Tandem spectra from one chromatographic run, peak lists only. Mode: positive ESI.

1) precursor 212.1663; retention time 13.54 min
82.945 (115), 97.099 (56), 111.107 (50), 121.104 (52), 130.086 (999), 131.086 (61), 152.067 (46), 170.193 (204), 179.104 (48), 194.988 (37), 212.167 (776)

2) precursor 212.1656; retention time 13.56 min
97.103 (60), 128.141 (77), 130.086 (999), 131.088 (54), 149.943 (65), 152.095 (71), 172.087 (80), 195.090 (94), 212.169 (822)

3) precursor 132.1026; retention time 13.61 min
86.099 (749), 97.014 (189), 100.018 (424), 106.015 (507), 107.011 (250), 111.022 (999), 115.966 (189), 121.027 (250), 121.967 (613), 129.032 (182), 132.104 (719)

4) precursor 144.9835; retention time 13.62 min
102.073 (21), 121.968 (999), 123.963 (41), 131.964 (151), 144.984 (796)

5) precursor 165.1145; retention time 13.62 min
80.948 (130), 83.032 (96), 95.088 (81), 96.924 (137), 122.096 (63), 124.087 (370), 129.972 (67), 147.890 (48), 148.080 (67), 148.091 (81), 149.073 (85), 165.117 (999)

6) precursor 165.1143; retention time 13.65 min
83.063 (104), 96.925 (207), 124.086 (227), 125.074 (104), 148.061 (46), 148.089 (165), 151.109 (54), 165.114 (999)

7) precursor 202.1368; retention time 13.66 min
83.056 (84), 114.956 (77), 120.060 (999), 122.058 (90), 123.115 (100), 132.993 (87), 135.000 (126), 143.970 (77), 162.907 (74), 174.998 (93), 179.979 (119), 197.970 (74), 202.134 (674)

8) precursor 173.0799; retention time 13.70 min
116.972 (60), 149.943 (44), 173.079 (999)

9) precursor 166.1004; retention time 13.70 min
80.949 (101), 82.949 (124), 84.079 (163), 102.984 (105), 107.014 (77), 120.077 (132), 121.975 (101), 122.108 (128), 124.088 (511), 125.086 (225), 148.088 (345), 149.093 (116), 151.013 (62), 166.102 (999)

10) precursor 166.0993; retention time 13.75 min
80.949 (103), 124.090 (999), 126.066 (84), 149.092 (107), 150.026 (96), 166.100 (693)

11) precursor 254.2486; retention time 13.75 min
83.081 (79), 125.027 (79), 138.908 (155), 142.124 (114), 153.089 (125), 174.960 (106), 177.003 (95), 196.089 (91), 212.237 (337), 214.813 (95), 229.136 (144), 235.152 (64), 254.250 (999)

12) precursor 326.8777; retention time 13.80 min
80.949 (303), 82.953 (183), 88.999 (107), 90.978 (464), 100.071 (147), 149.098 (89), 158.964 (999), 175.134 (80), 176.982 (120), 186.222 (116), 188.910 (94), 208.892 (107), 209.077 (120), 230.877 (85), 233.883 (116), 256.893 (85), 261.894 (272), 263.889 (227), 267.112 (152), 279.900 (165), 301.865 (107), 325.131 (94)

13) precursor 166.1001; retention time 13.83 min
82.944 (311), 96.082 (475), 124.086 (999), 126.068 (426), 139.124 (426), 148.086 (426)

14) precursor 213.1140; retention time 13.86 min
130.086 (999), 153.165 (74), 170.189 (227), 199.114 (92), 213.111 (585)

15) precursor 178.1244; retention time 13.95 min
119.052 (270), 120.052 (87), 123.092 (74), 161.976 (109), 178.124 (999)

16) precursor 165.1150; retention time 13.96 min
83.062 (234), 107.059 (145), 124.090 (353), 140.949 (102), 147.093 (81), 148.092 (230), 150.014 (81), 165.113 (999)

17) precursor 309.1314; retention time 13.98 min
80.949 (317), 82.947 (128), 90.981 (59), 97.104 (54), 138.911 (147), 140.905 (135), 162.904 (61), 177.936 (49), 179.071 (59), 181.948 (61), 190.903 (47), 191.069 (76), 242.849 (81), 250.981 (83), 251.125 (98), 262.889 (42), 267.118 (52), 268.294 (64), 307.095 (66), 307.150 (81), 307.190 (120), 309.134 (999)

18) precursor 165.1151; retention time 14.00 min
80.950 (400), 83.063 (163), 107.051 (134), 120.083 (153), 124.087 (400), 125.083 (139), 141.067 (99), 148.087 (613), 165.112 (999)

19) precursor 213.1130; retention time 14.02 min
83.086 (73), 86.099 (65), 100.107 (71), 130.088 (855), 132.085 (76), 153.165 (46), 154.169 (54), 157.084 (30), 170.192 (117), 196.080 (46), 213.113 (999)

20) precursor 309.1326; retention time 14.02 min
80.949 (264), 87.984 (97), 97.093 (93), 158.993 (74), 161.168 (70), 163.102 (113), 172.097 (89), 226.026 (78), 228.154 (93), 233.153 (70), 234.103 (78), 242.845 (97), 306.069 (70), 307.187 (54), 309.132 (999)

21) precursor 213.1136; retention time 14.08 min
83.085 (58), 109.103 (56), 123.080 (31), 130.088 (999), 131.088 (83), 142.122 (92), 170.116 (45), 170.197 (139), 213.113 (448)

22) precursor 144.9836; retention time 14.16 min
88.102 (21), 103.961 (26), 121.968 (999), 122.970 (31), 131.963 (154), 144.983 (675)

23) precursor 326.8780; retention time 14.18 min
90.976 (381), 104.011 (114), 135.007 (149), 140.963 (110), 148.984 (96), 158.966 (999), 192.065 (136), 200.831 (127), 209.075 (88), 211.138 (149), 213.026 (149), 216.924 (105), 233.899 (118), 243.060 (118), 244.106 (101), 267.171 (101), 268.120 (131), 269.106 (123), 279.911 (96), 281.903 (118), 286.983 (127), 293.128 (131)

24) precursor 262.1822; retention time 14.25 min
135.007 (56), 147.081 (43), 149.060 (31), 158.965 (31), 162.983 (31), 164.069 (37), 166.887 (60), 189.092 (66), 194.013 (46), 202.976 (48), 204.011 (39), 212.877 (29), 217.036 (29), 245.154 (165), 262.183 (999)

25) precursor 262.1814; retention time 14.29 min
131.856 (30), 134.993 (38), 136.074 (14), 141.068 (23), 147.086 (45), 162.099 (25), 164.114 (28), 189.090 (69), 204.987 (14), 206.896 (17), 220.154 (28), 220.175 (28), 244.026 (27), 244.895 (32), 262.182 (999)

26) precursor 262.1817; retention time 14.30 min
80.951 (20), 90.970 (17), 119.091 (37), 122.060 (25), 123.048 (20), 127.079 (32), 135.007 (50), 140.059 (24), 147.079 (14), 154.984 (24), 161.092 (16), 164.108 (33), 173.080 (18), 198.880 (30), 207.127 (17), 218.170 (15), 218.939 (16), 238.859 (25), 246.159 (19), 247.157 (25), 262.183 (999)

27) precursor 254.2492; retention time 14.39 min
82.947 (63), 90.976 (41), 99.111 (61), 111.120 (166), 123.045 (66), 126.138 (63), 134.997 (86), 136.049 (66), 148.110 (69), 168.040 (63), 172.095 (138), 173.100 (75), 185.887 (55), 194.104 (75), 196.865 (110), 235.215 (69), 238.092 (41), 254.250 (999)

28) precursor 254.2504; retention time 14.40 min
80.951 (163), 123.041 (72), 125.031 (57), 125.139 (81), 142.124 (69), 148.036 (54), 162.053 (91), 172.101 (142), 173.081 (54), 184.897 (75), 195.101 (66), 195.207 (54), 209.163 (51), 210.222 (66), 212.240 (51), 213.245 (154), 238.110 (78), 240.241 (54), 254.250 (999)

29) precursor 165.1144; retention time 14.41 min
80.950 (72), 83.063 (81), 121.066 (90), 124.086 (209), 124.117 (67), 148.082 (64), 148.114 (78), 165.115 (999)

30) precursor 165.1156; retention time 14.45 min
78.950 (100), 80.952 (112), 83.058 (87), 107.060 (54), 118.970 (62), 123.088 (203), 124.086 (286), 147.096 (145), 148.090 (149), 149.079 (100), 151.114 (79), 165.115 (999)

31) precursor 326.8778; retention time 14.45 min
90.978 (999), 118.124 (129), 119.900 (166), 134.019 (110), 158.966 (359), 171.997 (180), 190.906 (78), 203.895 (120), 215.894 (101), 228.896 (221), 230.881 (92), 233.897 (120), 243.886 (110), 258.887 (138), 263.893 (74), 266.116 (170), 269.142 (87), 279.909 (124), 282.320 (138), 311.097 (64), 311.146 (51), 325.158 (106)

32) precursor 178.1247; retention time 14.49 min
93.072 (96), 117.990 (43), 119.047 (80), 138.096 (59), 150.094 (80), 178.123 (999)

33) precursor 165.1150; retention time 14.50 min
80.950 (148), 83.062 (131), 98.920 (48), 123.116 (91), 124.085 (202), 125.113 (111), 147.092 (128), 148.087 (310), 149.094 (57), 165.114 (999)

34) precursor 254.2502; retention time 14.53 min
80.949 (77), 123.042 (68), 128.953 (81), 153.069 (55), 173.086 (84), 184.889 (129), 185.886 (39), 188.114 (110), 196.872 (81), 212.245 (116), 213.241 (74), 254.251 (999)

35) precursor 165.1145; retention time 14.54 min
83.063 (51), 116.952 (68), 118.971 (103), 122.099 (42), 123.079 (30), 124.087 (87), 125.083 (38), 126.088 (59), 129.973 (34), 130.979 (59), 138.982 (40), 148.090 (74), 165.112 (999)

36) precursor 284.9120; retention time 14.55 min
80.948 (648), 82.945 (420), 90.977 (529), 99.045 (146), 148.936 (91), 158.069 (123), 195.135 (119), 216.896 (82), 216.924 (999), 218.925 (224), 226.134 (137), 228.894 (128), 242.942 (110), 263.889 (87), 283.167 (87), 283.207 (123), 283.292 (150)

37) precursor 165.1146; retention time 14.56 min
83.062 (314), 119.976 (85), 121.051 (101), 124.087 (298), 125.084 (101), 146.966 (50), 148.091 (108), 148.116 (97), 149.085 (89), 165.115 (999)

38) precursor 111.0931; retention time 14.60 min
79.000 (124), 88.004 (84), 96.000 (111), 97.010 (37), 99.010 (61), 106.014 (37), 109.022 (232), 111.092 (999)

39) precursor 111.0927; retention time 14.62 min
87.009 (168), 88.006 (95), 100.015 (108), 111.092 (999)

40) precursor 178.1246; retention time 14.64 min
91.049 (22), 97.075 (24), 119.051 (158), 122.072 (22), 135.105 (17), 138.075 (15), 138.104 (17), 138.996 (15), 153.943 (15), 159.105 (14), 159.948 (12), 159.974 (20), 160.077 (22), 161.111 (28), 178.124 (999)

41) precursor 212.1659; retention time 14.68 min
83.049 (62), 97.104 (310), 102.095 (54), 104.102 (40), 130.088 (999), 145.047 (64), 153.166 (52), 170.190 (345), 198.098 (36), 212.169 (695)

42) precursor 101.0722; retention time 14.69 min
79.995 (37), 89.003 (28), 90.005 (28), 98.009 (193), 101.072 (999)

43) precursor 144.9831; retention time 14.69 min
116.977 (31), 117.961 (26), 117.981 (93), 119.975 (61), 121.968 (999), 122.976 (36), 123.970 (23), 131.964 (131), 133.960 (22), 144.984 (550)

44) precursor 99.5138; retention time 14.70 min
74.941 (31), 75.947 (41), 79.004 (35), 83.999 (41), 87.005 (102), 87.983 (39), 88.006 (609), 89.002 (60), 96.009 (156), 97.012 (999), 97.135 (38), 98.011 (239)

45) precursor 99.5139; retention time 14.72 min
77.998 (40), 78.999 (51), 83.996 (27), 87.006 (606), 87.104 (24), 88.006 (498), 89.001 (72), 92.947 (47), 94.948 (22), 96.012 (258), 97.011 (999), 98.009 (73)

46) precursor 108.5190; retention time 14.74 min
76.913 (126), 77.005 (97), 78.000 (149), 86.007 (836), 87.005 (999), 88.005 (183), 89.008 (129), 91.012 (74), 95.014 (587), 95.032 (100), 96.012 (690), 97.012 (155), 97.955 (129), 98.013 (180), 98.954 (69), 99.950 (52), 105.011 (52), 106.016 (89), 107.018 (157)

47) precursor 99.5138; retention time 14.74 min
78.002 (38), 79.000 (99), 87.006 (834), 88.007 (661), 89.005 (79), 90.004 (57), 90.951 (38), 91.006 (90), 95.981 (46), 96.011 (611), 97.010 (999), 97.989 (45), 98.009 (184)

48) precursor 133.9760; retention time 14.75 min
74.941 (64), 74.951 (61), 92.906 (137), 92.950 (134), 99.007 (64), 101.011 (64), 105.981 (79), 109.916 (70), 110.905 (50), 113.017 (108), 114.969 (64), 115.965 (999), 116.963 (70), 116.986 (52), 117.962 (178), 118.000 (82), 119.021 (93), 120.966 (58), 122.962 (35), 123.967 (79), 128.928 (93), 133.977 (323)

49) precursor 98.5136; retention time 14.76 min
77.001 (36), 77.999 (84), 82.998 (28), 86.011 (37), 87.006 (999), 87.927 (23), 88.006 (230), 89.009 (32), 90.947 (41), 93.012 (48), 96.011 (813), 97.011 (342)

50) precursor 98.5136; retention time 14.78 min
77.003 (31), 78.001 (116), 79.002 (29), 82.997 (31), 84.995 (28), 86.008 (74), 87.005 (996), 88.007 (114), 90.951 (73), 95.016 (80), 96.011 (999), 97.011 (157)

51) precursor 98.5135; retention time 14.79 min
78.000 (134), 78.999 (26), 79.020 (23), 86.007 (220), 87.005 (999), 87.037 (29), 88.005 (106), 89.009 (29), 90.950 (29), 95.014 (147), 95.988 (21), 96.011 (616), 97.012 (86)

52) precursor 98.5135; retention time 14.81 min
78.001 (97), 86.009 (64), 87.005 (999), 90.012 (20), 90.950 (60), 95.013 (94), 96.011 (776), 97.011 (43)

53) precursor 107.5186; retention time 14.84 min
76.997 (241), 86.008 (999), 87.004 (196), 93.131 (170), 95.015 (241), 96.951 (277), 104.015 (178), 105.018 (285)

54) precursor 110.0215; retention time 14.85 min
78.000 (88), 82.998 (21), 86.009 (92), 87.006 (999), 90.949 (44), 95.013 (48), 96.011 (739), 97.012 (22), 98.016 (101), 99.014 (292), 99.950 (23), 105.016 (46), 110.022 (53)

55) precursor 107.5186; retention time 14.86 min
86.010 (450), 86.041 (394), 90.904 (338), 93.024 (380), 95.016 (999), 96.008 (352), 97.954 (295)

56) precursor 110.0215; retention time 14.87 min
78.000 (107), 86.008 (59), 87.006 (999), 90.949 (26), 95.012 (63), 96.011 (656), 98.016 (70), 99.015 (288), 99.949 (48), 105.017 (109), 108.019 (32)

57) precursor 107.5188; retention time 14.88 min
82.985 (206), 86.006 (999), 87.006 (460), 87.971 (274), 88.951 (313), 89.967 (206), 93.021 (382), 95.013 (441), 102.943 (186)

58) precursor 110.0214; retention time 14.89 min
78.000 (134), 86.008 (97), 87.006 (999), 95.012 (66), 96.011 (674), 97.009 (30), 98.015 (66), 99.015 (335), 99.950 (50), 105.016 (46), 110.021 (44)

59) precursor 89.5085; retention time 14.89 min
77.999 (63), 86.009 (141), 87.006 (999)

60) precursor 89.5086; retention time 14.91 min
78.001 (85), 86.008 (79), 87.006 (999)

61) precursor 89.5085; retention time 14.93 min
78.001 (91), 86.008 (88), 87.006 (999)

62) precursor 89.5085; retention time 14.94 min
78.000 (78), 86.009 (123), 87.006 (999)

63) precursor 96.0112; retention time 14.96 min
77.005 (28), 78.001 (209), 83.000 (20), 85.011 (22), 86.009 (634), 87.006 (999), 87.068 (24), 90.948 (92), 93.022 (22), 96.011 (499)

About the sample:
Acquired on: maXis
Run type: pooled QC
Title: CalTech murine model autism study
Tags: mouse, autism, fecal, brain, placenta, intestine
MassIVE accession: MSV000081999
